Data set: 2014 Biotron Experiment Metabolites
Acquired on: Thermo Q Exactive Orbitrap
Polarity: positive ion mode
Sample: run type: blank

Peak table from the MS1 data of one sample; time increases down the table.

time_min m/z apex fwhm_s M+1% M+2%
16.97 172.1528 5.1e4 18 - -
16.97 102.0777 3.7e4 5 - -
16.97 192.1134 3.6e4 4 - -
16.97 86.0971 2.3e5 3 - -
16.97 127.0731 9.2e4 46 - -
16.97 801.6842 3.8e4 7 - -
16.97 183.9888 3.6e4 4 - -
16.98 100.0512 8.8e4 41 - -
16.98 99.0754 6.5e4 4 - -
16.98 714.5418 4.5e4 2 - -
16.98 284.3312 3.9e4 3 - -
16.98 781.5580 4.2e5 23 - -
16.98 806.5669 2.4e5 27 - -
16.98 800.6173 1.5e5 61 - -
16.98 106.0399 1.2e5 17 - -
16.98 168.1134 7.6e4 27 - -
16.98 769.5937 5.9e4 54 - -
16.98 152.0933 4.5e4 3 - -
16.98 802.6307 4.5e4 13 - -
16.98 785.6519 3.9e4 2 - -
16.99 171.1492 4.1e5 199 - -
16.99 166.0978 3.4e5 179 - -
16.99 108.0814 2.1e5 45 - -
16.99 818.5903 1.8e5 9 - -
16.99 84.0450 1.2e5 3 - -
16.99 129.0662 1.2e5 50 - -
16.99 152.1184 9.2e4 30 - -
16.99 154.0612 6.6e4 12 - -
16.99 166.1342 4.8e4 3 - -
16.99 70.0408 4.4e4 2 - -
16.99 116.0823 4.0e4 15 - -
17.00 123.0920 4.8e5 9 - -
17.00 74.0973 3.4e5 9 - -
17.00 83.0815 2.8e5 2 - -
17.00 122.0968 1.8e5 28 - -
17.00 137.1076 1.7e5 225 - -
17.00 139.0981 1.5e5 31 - -
17.00 119.0608 1.3e5 6 - -
17.00 82.0489 4.7e4 4 - -
17.00 140.1185 4.6e4 5 - -
17.00 147.0667 4.3e4 2 - -
17.00 159.0920 4.0e4 9 - -
17.00 418.3315 3.9e4 2 - -
17.00 126.0778 1.3e5 2 - -
17.00 103.0757 7.6e4 26 - -
17.00 140.0934 3.8e4 3 - -
17.00 145.0762 3.7e4 5 - -
17.07 124.0871 9.3e4 2 - -
17.11 124.0871 1.2e5 2 6 -
17.11 174.0900 1.2e5 6 11 -
17.11 99.0558 5.8e4 6 5 -
17.14 108.0687 3.7e5 7 6 -
17.14 83.0610 1.5e5 5 - -
17.14 179.0928 1.5e5 8 8 -
17.14 167.0928 1.2e5 7 - -
17.35 92.0376 1.5e5 2 - -
17.37 71.0374 9.8e4 3 - -
17.40 95.0502 4.2e4 3 - -
17.41 149.0334 3.8e4 3 - -
17.42 95.0609 3.1e5 4 - -
17.42 125.0825 4.8e4 4 - -
17.42 149.1296 3.8e4 5 - -
17.42 149.0775 5.1e4 3 - -
17.43 95.0502 7.6e4 2 - -
17.44 135.1200 1.0e5 1 - -
17.44 161.1355 4.0e4 5 - -
17.45 95.0609 4.3e5 2 - -
17.45 135.0386 1.2e5 4 - -
17.45 161.0292 4.3e4 4 - -
17.46 121.0595 2.6e5 4 - -
17.46 123.0443 5.5e4 3 - -
17.46 149.0358 4.8e4 2 - -
17.47 135.1207 1.3e5 4 - -
17.47 149.1304 6.3e4 4 - -
17.47 161.1361 5.6e4 3 - -
17.48 108.0561 2.2e5 3 - -
17.48 95.0502 1.2e5 3 - -
17.48 118.0530 1.1e5 4 - -
17.48 96.0564 4.7e4 5 - -
17.48 135.0372 1.4e5 2 - -
17.48 123.0432 8.3e4 4 - -
17.48 161.0276 5.3e4 2 - -
